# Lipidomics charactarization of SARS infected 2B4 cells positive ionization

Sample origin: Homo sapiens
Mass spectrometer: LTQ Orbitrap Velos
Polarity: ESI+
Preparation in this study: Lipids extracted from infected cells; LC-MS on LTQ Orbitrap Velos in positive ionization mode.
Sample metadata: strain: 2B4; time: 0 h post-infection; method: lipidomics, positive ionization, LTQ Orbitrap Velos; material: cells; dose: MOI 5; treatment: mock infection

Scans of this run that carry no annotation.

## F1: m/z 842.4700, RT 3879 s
{"ms2": [
  {"mz": 184.0095, "intensity": 7},
  {"mz": 392.2720, "intensity": 10},
  {"mz": 420.2969, "intensity": 3},
  {"mz": 451.4337, "intensity": 4},
  {"mz": 465.4968, "intensity": 3},
  {"mz": 495.4578, "intensity": 5},
  {"mz": 521.4827, "intensity": 11},
  {"mz": 523.4868, "intensity": 16},
  {"mz": 569.5479, "intensity": 7},
  {"mz": 575.5146, "intensity": 6},
  {"mz": 577.5383, "intensity": 3},
  {"mz": 597.4966, "intensity": 7},
  {"mz": 657.6136, "intensity": 7},
  {"mz": 782.6128, "intensity": 3},
  {"mz": 783.5859, "intensity": 3},
  {"mz": 824.7648, "intensity": 5},
  {"mz": 825.7374, "intensity": 21},
  {"mz": 842.4785, "intensity": 100}
]}

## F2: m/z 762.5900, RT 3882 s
{"ms2": [
  {"mz": 184.0326, "intensity": 100},
  {"mz": 185.0188, "intensity": 25},
  {"mz": 186.0269, "intensity": 8},
  {"mz": 378.2654, "intensity": 4},
  {"mz": 577.5355, "intensity": 40},
  {"mz": 621.5925, "intensity": 4}
]}

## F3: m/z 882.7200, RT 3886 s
{"ms2": [
  {"mz": 184.0340, "intensity": 48},
  {"mz": 283.0200, "intensity": 23},
  {"mz": 286.9838, "intensity": 17},
  {"mz": 535.5198, "intensity": 18},
  {"mz": 536.5422, "intensity": 25},
  {"mz": 537.5166, "intensity": 20},
  {"mz": 600.5599, "intensity": 12},
  {"mz": 601.6594, "intensity": 24},
  {"mz": 609.6638, "intensity": 9},
  {"mz": 611.6519, "intensity": 13},
  {"mz": 621.6301, "intensity": 11},
  {"mz": 622.5452, "intensity": 47},
  {"mz": 623.5826, "intensity": 50},
  {"mz": 795.6115, "intensity": 17},
  {"mz": 847.8136, "intensity": 15},
  {"mz": 864.9029, "intensity": 14},
  {"mz": 865.7523, "intensity": 100},
  {"mz": 882.7210, "intensity": 69}
]}

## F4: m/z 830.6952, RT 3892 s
{"ms2": [
  {"mz": 184.0241, "intensity": 100},
  {"mz": 184.9982, "intensity": 3},
  {"mz": 509.4466, "intensity": 4},
  {"mz": 549.5285, "intensity": 4},
  {"mz": 575.5750, "intensity": 4},
  {"mz": 631.6262, "intensity": 4},
  {"mz": 645.6010, "intensity": 5},
  {"mz": 647.5877, "intensity": 3},
  {"mz": 668.6740, "intensity": 7},
  {"mz": 689.6906, "intensity": 80},
  {"mz": 705.5494, "intensity": 8},
  {"mz": 771.5408, "intensity": 13},
  {"mz": 772.5988, "intensity": 4},
  {"mz": 812.7336, "intensity": 4},
  {"mz": 813.7226, "intensity": 9}
]}

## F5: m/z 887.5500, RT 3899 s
{"ms2": [
  {"mz": 184.0772, "intensity": 3},
  {"mz": 282.9557, "intensity": 60},
  {"mz": 341.2939, "intensity": 5},
  {"mz": 343.3161, "intensity": 4},
  {"mz": 603.4803, "intensity": 4},
  {"mz": 605.5662, "intensity": 25},
  {"mz": 627.5349, "intensity": 100},
  {"mz": 628.7869, "intensity": 2},
  {"mz": 645.5941, "intensity": 3},
  {"mz": 831.6948, "intensity": 2},
  {"mz": 869.4236, "intensity": 5}
]}

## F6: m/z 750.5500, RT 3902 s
{"ms2": [
  {"mz": 184.0380, "intensity": 5},
  {"mz": 185.1193, "intensity": 2},
  {"mz": 266.3203, "intensity": 2},
  {"mz": 359.3295, "intensity": 6},
  {"mz": 361.2521, "intensity": 15},
  {"mz": 364.2522, "intensity": 100},
  {"mz": 365.2445, "intensity": 6},
  {"mz": 366.2578, "intensity": 3},
  {"mz": 386.3973, "intensity": 3},
  {"mz": 387.2726, "intensity": 44},
  {"mz": 390.2598, "intensity": 66},
  {"mz": 392.2733, "intensity": 20},
  {"mz": 609.5117, "intensity": 14},
  {"mz": 626.5649, "intensity": 3},
  {"mz": 707.6483, "intensity": 3},
  {"mz": 732.5819, "intensity": 33}
]}

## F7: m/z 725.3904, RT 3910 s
{"ms2": [
  {"mz": 266.2250, "intensity": 3},
  {"mz": 333.3897, "intensity": 10},
  {"mz": 339.9328, "intensity": 9},
  {"mz": 351.3351, "intensity": 45},
  {"mz": 361.2544, "intensity": 28},
  {"mz": 362.2525, "intensity": 35},
  {"mz": 364.2209, "intensity": 100},
  {"mz": 365.2203, "intensity": 93},
  {"mz": 519.4724, "intensity": 5},
  {"mz": 584.6140, "intensity": 3},
  {"mz": 601.5270, "intensity": 6},
  {"mz": 627.6132, "intensity": 9},
  {"mz": 666.4935, "intensity": 94},
  {"mz": 681.6392, "intensity": 4},
  {"mz": 682.4760, "intensity": 7},
  {"mz": 706.7939, "intensity": 13},
  {"mz": 707.6415, "intensity": 40},
  {"mz": 708.3966, "intensity": 26}
]}

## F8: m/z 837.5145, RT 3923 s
{"ms2": [
  {"mz": 184.0190, "intensity": 10},
  {"mz": 339.9278, "intensity": 10},
  {"mz": 445.4587, "intensity": 57},
  {"mz": 463.4651, "intensity": 100},
  {"mz": 537.6490, "intensity": 3},
  {"mz": 549.4924, "intensity": 2},
  {"mz": 563.5433, "intensity": 5},
  {"mz": 564.5156, "intensity": 3},
  {"mz": 565.5209, "intensity": 4},
  {"mz": 566.5888, "intensity": 3},
  {"mz": 577.6450, "intensity": 3},
  {"mz": 651.5612, "intensity": 5},
  {"mz": 652.5463, "intensity": 44},
  {"mz": 777.5406, "intensity": 8},
  {"mz": 778.6287, "intensity": 24},
  {"mz": 818.8590, "intensity": 2},
  {"mz": 820.3344, "intensity": 16}
]}

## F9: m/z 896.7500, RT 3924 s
{"ms2": [
  {"mz": 311.2723, "intensity": 5},
  {"mz": 312.2040, "intensity": 5},
  {"mz": 549.5255, "intensity": 31},
  {"mz": 550.4970, "intensity": 86},
  {"mz": 551.4912, "intensity": 75},
  {"mz": 575.5185, "intensity": 3},
  {"mz": 596.4897, "intensity": 4},
  {"mz": 597.5193, "intensity": 14},
  {"mz": 599.5019, "intensity": 18},
  {"mz": 601.5424, "intensity": 6},
  {"mz": 622.6040, "intensity": 5},
  {"mz": 623.5374, "intensity": 9},
  {"mz": 624.5426, "intensity": 6},
  {"mz": 625.5441, "intensity": 13},
  {"mz": 650.5317, "intensity": 4},
  {"mz": 651.5504, "intensity": 8},
  {"mz": 861.8041, "intensity": 6},
  {"mz": 879.7712, "intensity": 100}
]}

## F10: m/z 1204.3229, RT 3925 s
{"ms2": [
  {"mz": 266.8489, "intensity": 15},
  {"mz": 281.0089, "intensity": 51},
  {"mz": 281.9974, "intensity": 19},
  {"mz": 283.0327, "intensity": 8},
  {"mz": 325.0257, "intensity": 21},
  {"mz": 340.9866, "intensity": 44},
  {"mz": 342.0378, "intensity": 11},
  {"mz": 342.9700, "intensity": 12},
  {"mz": 355.0367, "intensity": 84},
  {"mz": 356.1363, "intensity": 32},
  {"mz": 357.1190, "intensity": 28},
  {"mz": 429.0874, "intensity": 100},
  {"mz": 430.0572, "intensity": 55},
  {"mz": 431.1467, "intensity": 53},
  {"mz": 503.1907, "intensity": 42},
  {"mz": 504.0942, "intensity": 25},
  {"mz": 505.1727, "intensity": 22},
  {"mz": 1187.2988, "intensity": 13}
]}

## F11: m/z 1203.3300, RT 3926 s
{"ms2": [
  {"mz": 248.9628, "intensity": 8},
  {"mz": 280.9667, "intensity": 48},
  {"mz": 282.0594, "intensity": 26},
  {"mz": 325.0432, "intensity": 12},
  {"mz": 326.9685, "intensity": 8},
  {"mz": 340.9810, "intensity": 43},
  {"mz": 341.9939, "intensity": 22},
  {"mz": 355.0966, "intensity": 78},
  {"mz": 356.1119, "intensity": 34},
  {"mz": 414.9937, "intensity": 11},
  {"mz": 429.0406, "intensity": 100},
  {"mz": 430.0531, "intensity": 64},
  {"mz": 503.0958, "intensity": 57},
  {"mz": 504.1689, "intensity": 15},
  {"mz": 931.5660, "intensity": 18},
  {"mz": 1067.6742, "intensity": 9},
  {"mz": 1170.0669, "intensity": 10},
  {"mz": 1186.2783, "intensity": 12}
]}

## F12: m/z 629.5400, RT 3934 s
{"ms2": [
  {"mz": 163.0950, "intensity": 3},
  {"mz": 175.0731, "intensity": 3},
  {"mz": 201.1170, "intensity": 2},
  {"mz": 203.1212, "intensity": 3},
  {"mz": 205.1407, "intensity": 2},
  {"mz": 267.2093, "intensity": 6},
  {"mz": 270.1950, "intensity": 2},
  {"mz": 271.1938, "intensity": 10},
  {"mz": 289.2225, "intensity": 6},
  {"mz": 327.2394, "intensity": 3},
  {"mz": 339.2674, "intensity": 2},
  {"mz": 341.2841, "intensity": 100},
  {"mz": 342.2852, "intensity": 40},
  {"mz": 343.2852, "intensity": 24},
  {"mz": 345.2346, "intensity": 23},
  {"mz": 346.2124, "intensity": 2},
  {"mz": 555.5994, "intensity": 3},
  {"mz": 611.5234, "intensity": 5}
]}

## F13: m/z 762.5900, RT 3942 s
{"ms2": [
  {"mz": 184.0216, "intensity": 100},
  {"mz": 185.0166, "intensity": 24},
  {"mz": 186.0143, "intensity": 9},
  {"mz": 378.2426, "intensity": 3},
  {"mz": 577.5643, "intensity": 39},
  {"mz": 621.5870, "intensity": 3},
  {"mz": 744.4515, "intensity": 3}
]}

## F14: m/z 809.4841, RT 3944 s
{"ms2": [
  {"mz": 184.0308, "intensity": 25},
  {"mz": 339.9536, "intensity": 12},
  {"mz": 417.4297, "intensity": 35},
  {"mz": 435.4505, "intensity": 100},
  {"mz": 509.5432, "intensity": 5},
  {"mz": 535.5105, "intensity": 8},
  {"mz": 536.5712, "intensity": 10},
  {"mz": 537.5231, "intensity": 15},
  {"mz": 538.5145, "intensity": 17},
  {"mz": 550.5630, "intensity": 8},
  {"mz": 551.5206, "intensity": 5},
  {"mz": 563.5921, "intensity": 6},
  {"mz": 625.5986, "intensity": 9},
  {"mz": 626.5951, "intensity": 8},
  {"mz": 749.5193, "intensity": 57},
  {"mz": 750.5321, "intensity": 62},
  {"mz": 751.6700, "intensity": 6},
  {"mz": 792.2909, "intensity": 29}
]}

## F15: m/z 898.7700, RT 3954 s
{"ms2": [
  {"mz": 313.2338, "intensity": 4},
  {"mz": 314.2172, "intensity": 3},
  {"mz": 549.4926, "intensity": 8},
  {"mz": 550.5120, "intensity": 21},
  {"mz": 551.5262, "intensity": 21},
  {"mz": 575.5469, "intensity": 4},
  {"mz": 576.5449, "intensity": 11},
  {"mz": 577.5504, "intensity": 15},
  {"mz": 598.5223, "intensity": 9},
  {"mz": 599.5257, "intensity": 11},
  {"mz": 624.5484, "intensity": 7},
  {"mz": 625.5556, "intensity": 12},
  {"mz": 626.5605, "intensity": 10},
  {"mz": 627.5605, "intensity": 12},
  {"mz": 652.5698, "intensity": 6},
  {"mz": 653.5710, "intensity": 11},
  {"mz": 863.7995, "intensity": 5},
  {"mz": 881.7841, "intensity": 100}
]}

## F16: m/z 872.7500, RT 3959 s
{"ms2": [
  {"mz": 314.2089, "intensity": 4},
  {"mz": 523.4633, "intensity": 7},
  {"mz": 524.5046, "intensity": 19},
  {"mz": 525.4849, "intensity": 15},
  {"mz": 549.5145, "intensity": 11},
  {"mz": 550.5125, "intensity": 28},
  {"mz": 551.4977, "intensity": 25},
  {"mz": 573.5012, "intensity": 14},
  {"mz": 575.5134, "intensity": 9},
  {"mz": 598.5009, "intensity": 13},
  {"mz": 599.5112, "intensity": 20},
  {"mz": 601.5217, "intensity": 12},
  {"mz": 603.5465, "intensity": 5},
  {"mz": 626.5455, "intensity": 14},
  {"mz": 627.5511, "intensity": 20},
  {"mz": 837.7511, "intensity": 5},
  {"mz": 855.1395, "intensity": 4},
  {"mz": 855.7647, "intensity": 100}
]}

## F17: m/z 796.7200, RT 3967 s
{"ms2": [
  {"mz": 184.0241, "intensity": 11},
  {"mz": 459.2529, "intensity": 13},
  {"mz": 495.4731, "intensity": 18},
  {"mz": 496.4697, "intensity": 48},
  {"mz": 497.4537, "intensity": 43},
  {"mz": 521.4714, "intensity": 14},
  {"mz": 522.4973, "intensity": 47},
  {"mz": 523.4855, "intensity": 71},
  {"mz": 524.4859, "intensity": 31},
  {"mz": 525.5090, "intensity": 35},
  {"mz": 549.5145, "intensity": 19},
  {"mz": 550.5114, "intensity": 73},
  {"mz": 551.5219, "intensity": 100},
  {"mz": 578.5539, "intensity": 19},
  {"mz": 579.5381, "intensity": 28},
  {"mz": 655.5756, "intensity": 7},
  {"mz": 737.5573, "intensity": 7},
  {"mz": 779.7109, "intensity": 25}
]}

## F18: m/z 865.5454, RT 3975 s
{"ms2": [
  {"mz": 333.4129, "intensity": 2},
  {"mz": 339.9694, "intensity": 11},
  {"mz": 473.4711, "intensity": 55},
  {"mz": 474.0990, "intensity": 2},
  {"mz": 491.4834, "intensity": 100},
  {"mz": 847.8959, "intensity": 3},
  {"mz": 848.5058, "intensity": 10}
]}

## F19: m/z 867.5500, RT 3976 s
{"ms2": [
  {"mz": 339.9723, "intensity": 9},
  {"mz": 341.0020, "intensity": 6},
  {"mz": 341.9512, "intensity": 7},
  {"mz": 473.5085, "intensity": 42},
  {"mz": 474.5409, "intensity": 30},
  {"mz": 475.5112, "intensity": 51},
  {"mz": 490.8707, "intensity": 3},
  {"mz": 491.5236, "intensity": 70},
  {"mz": 492.5254, "intensity": 49},
  {"mz": 493.5290, "intensity": 100},
  {"mz": 585.5836, "intensity": 2},
  {"mz": 782.5822, "intensity": 19},
  {"mz": 807.6287, "intensity": 3},
  {"mz": 808.6730, "intensity": 5},
  {"mz": 849.9265, "intensity": 11},
  {"mz": 850.5797, "intensity": 19}
]}

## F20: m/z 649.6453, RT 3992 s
{"ms2": [
  {"mz": 141.0687, "intensity": 18},
  {"mz": 155.1116, "intensity": 28},
  {"mz": 169.0951, "intensity": 45},
  {"mz": 183.2161, "intensity": 35},
  {"mz": 197.2308, "intensity": 33},
  {"mz": 211.1283, "intensity": 34},
  {"mz": 225.1792, "intensity": 37},
  {"mz": 239.1882, "intensity": 44},
  {"mz": 253.2662, "intensity": 45},
  {"mz": 267.2144, "intensity": 37},
  {"mz": 297.2653, "intensity": 46},
  {"mz": 337.3468, "intensity": 40},
  {"mz": 339.2846, "intensity": 30},
  {"mz": 375.3741, "intensity": 100},
  {"mz": 393.4547, "intensity": 87},
  {"mz": 593.5428, "intensity": 31},
  {"mz": 631.6569, "intensity": 46},
  {"mz": 632.6927, "intensity": 34}
]}

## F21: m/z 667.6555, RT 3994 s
{"ms2": [
  {"mz": 273.8703, "intensity": 8},
  {"mz": 283.2025, "intensity": 35},
  {"mz": 284.2211, "intensity": 10},
  {"mz": 309.3057, "intensity": 11},
  {"mz": 310.2993, "intensity": 12},
  {"mz": 311.3120, "intensity": 7},
  {"mz": 312.2608, "intensity": 8},
  {"mz": 504.5471, "intensity": 8},
  {"mz": 543.5161, "intensity": 62},
  {"mz": 544.5488, "intensity": 40},
  {"mz": 555.4452, "intensity": 15},
  {"mz": 610.4485, "intensity": 21},
  {"mz": 611.4924, "intensity": 50},
  {"mz": 623.7435, "intensity": 8},
  {"mz": 649.6302, "intensity": 100},
  {"mz": 650.5905, "intensity": 27},
  {"mz": 659.0771, "intensity": 56},
  {"mz": 659.8854, "intensity": 10}
]}

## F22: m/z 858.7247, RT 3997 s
{"ms2": [
  {"mz": 183.9990, "intensity": 100},
  {"mz": 282.9759, "intensity": 22},
  {"mz": 537.4757, "intensity": 51},
  {"mz": 549.5200, "intensity": 11},
  {"mz": 563.6061, "intensity": 6},
  {"mz": 577.5183, "intensity": 17},
  {"mz": 585.4778, "intensity": 13},
  {"mz": 587.6054, "intensity": 5},
  {"mz": 591.5106, "intensity": 7},
  {"mz": 599.5037, "intensity": 15},
  {"mz": 601.5778, "intensity": 8},
  {"mz": 603.4558, "intensity": 7},
  {"mz": 673.6913, "intensity": 7},
  {"mz": 717.6247, "intensity": 8},
  {"mz": 771.5997, "intensity": 7},
  {"mz": 823.8754, "intensity": 5},
  {"mz": 841.7466, "intensity": 46},
  {"mz": 858.7190, "intensity": 14}
]}

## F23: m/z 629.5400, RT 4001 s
{"ms2": [
  {"mz": 173.2036, "intensity": 3},
  {"mz": 175.1380, "intensity": 2},
  {"mz": 189.1602, "intensity": 3},
  {"mz": 203.1628, "intensity": 3},
  {"mz": 267.2184, "intensity": 6},
  {"mz": 269.2231, "intensity": 3},
  {"mz": 270.2329, "intensity": 2},
  {"mz": 271.2135, "intensity": 11},
  {"mz": 289.2416, "intensity": 7},
  {"mz": 327.2347, "intensity": 4},
  {"mz": 341.3079, "intensity": 100},
  {"mz": 342.3129, "intensity": 40},
  {"mz": 343.2845, "intensity": 25},
  {"mz": 345.2707, "intensity": 26},
  {"mz": 346.3763, "intensity": 3},
  {"mz": 555.6359, "intensity": 3},
  {"mz": 611.4806, "intensity": 4},
  {"mz": 612.4711, "intensity": 3}
]}

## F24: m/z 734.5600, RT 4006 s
{"ms2": [
  {"mz": 184.0228, "intensity": 100},
  {"mz": 184.9252, "intensity": 7},
  {"mz": 406.3108, "intensity": 2},
  {"mz": 463.4090, "intensity": 7},
  {"mz": 701.6970, "intensity": 10},
  {"mz": 716.6833, "intensity": 4},
  {"mz": 717.6425, "intensity": 10},
  {"mz": 719.6659, "intensity": 2}
]}

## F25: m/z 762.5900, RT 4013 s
{"ms2": [
  {"mz": 184.0286, "intensity": 100},
  {"mz": 185.0184, "intensity": 28},
  {"mz": 186.0155, "intensity": 10},
  {"mz": 378.3370, "intensity": 5},
  {"mz": 577.5513, "intensity": 41},
  {"mz": 621.5710, "intensity": 3},
  {"mz": 744.5648, "intensity": 3}
]}

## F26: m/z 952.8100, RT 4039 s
{"ms2": [
  {"mz": 313.2757, "intensity": 3},
  {"mz": 603.5558, "intensity": 9},
  {"mz": 604.5691, "intensity": 23},
  {"mz": 605.5715, "intensity": 23},
  {"mz": 651.5630, "intensity": 8},
  {"mz": 652.5908, "intensity": 28},
  {"mz": 653.5705, "intensity": 34},
  {"mz": 917.8468, "intensity": 5},
  {"mz": 935.8499, "intensity": 100}
]}

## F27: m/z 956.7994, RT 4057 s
{"ms2": [
  {"mz": 353.3542, "intensity": 1},
  {"mz": 600.6536, "intensity": 2},
  {"mz": 609.6301, "intensity": 2},
  {"mz": 611.5370, "intensity": 18},
  {"mz": 625.6776, "intensity": 5},
  {"mz": 626.5782, "intensity": 9},
  {"mz": 671.5858, "intensity": 2},
  {"mz": 672.5865, "intensity": 4},
  {"mz": 673.5697, "intensity": 9},
  {"mz": 674.6244, "intensity": 17},
  {"mz": 675.5792, "intensity": 4},
  {"mz": 676.5614, "intensity": 2},
  {"mz": 699.7087, "intensity": 5},
  {"mz": 700.6139, "intensity": 6},
  {"mz": 701.8215, "intensity": 1},
  {"mz": 820.7671, "intensity": 1},
  {"mz": 939.6657, "intensity": 16},
  {"mz": 956.8053, "intensity": 100}
]}

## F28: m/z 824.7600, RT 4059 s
{"ms2": [
  {"mz": 522.5474, "intensity": 3},
  {"mz": 523.5449, "intensity": 35},
  {"mz": 524.5349, "intensity": 89},
  {"mz": 525.5151, "intensity": 74},
  {"mz": 526.2878, "intensity": 3},
  {"mz": 549.5535, "intensity": 30},
  {"mz": 550.5510, "intensity": 96},
  {"mz": 551.5292, "intensity": 100},
  {"mz": 552.5282, "intensity": 13},
  {"mz": 553.5508, "intensity": 12},
  {"mz": 577.5779, "intensity": 23},
  {"mz": 578.5739, "intensity": 80},
  {"mz": 579.5406, "intensity": 87},
  {"mz": 580.1558, "intensity": 4},
  {"mz": 607.5912, "intensity": 2},
  {"mz": 806.8011, "intensity": 7},
  {"mz": 807.7979, "intensity": 23}
]}

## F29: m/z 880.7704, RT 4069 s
{"ms2": [
  {"mz": 311.2633, "intensity": 3},
  {"mz": 535.5272, "intensity": 53},
  {"mz": 576.6238, "intensity": 3},
  {"mz": 579.5549, "intensity": 3},
  {"mz": 597.5159, "intensity": 19},
  {"mz": 598.5153, "intensity": 25},
  {"mz": 599.5347, "intensity": 12},
  {"mz": 600.5273, "intensity": 14},
  {"mz": 601.5587, "intensity": 3},
  {"mz": 609.5519, "intensity": 8},
  {"mz": 621.5027, "intensity": 5},
  {"mz": 623.5237, "intensity": 20},
  {"mz": 624.5248, "intensity": 17},
  {"mz": 625.5446, "intensity": 8},
  {"mz": 626.5485, "intensity": 8},
  {"mz": 821.6749, "intensity": 5},
  {"mz": 863.7828, "intensity": 24},
  {"mz": 880.7706, "intensity": 100}
]}

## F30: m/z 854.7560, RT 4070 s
{"ms2": [
  {"mz": 311.2021, "intensity": 5},
  {"mz": 509.4856, "intensity": 100},
  {"mz": 549.4947, "intensity": 3},
  {"mz": 571.4870, "intensity": 27},
  {"mz": 572.4868, "intensity": 14},
  {"mz": 573.4865, "intensity": 7},
  {"mz": 577.5428, "intensity": 3},
  {"mz": 595.5098, "intensity": 4},
  {"mz": 597.5032, "intensity": 57},
  {"mz": 598.4995, "intensity": 16},
  {"mz": 599.5194, "intensity": 25},
  {"mz": 600.5022, "intensity": 13},
  {"mz": 601.5842, "intensity": 3},
  {"mz": 609.5177, "intensity": 13},
  {"mz": 625.5062, "intensity": 5},
  {"mz": 626.6329, "intensity": 4},
  {"mz": 837.7682, "intensity": 35},
  {"mz": 854.7474, "intensity": 67}
]}
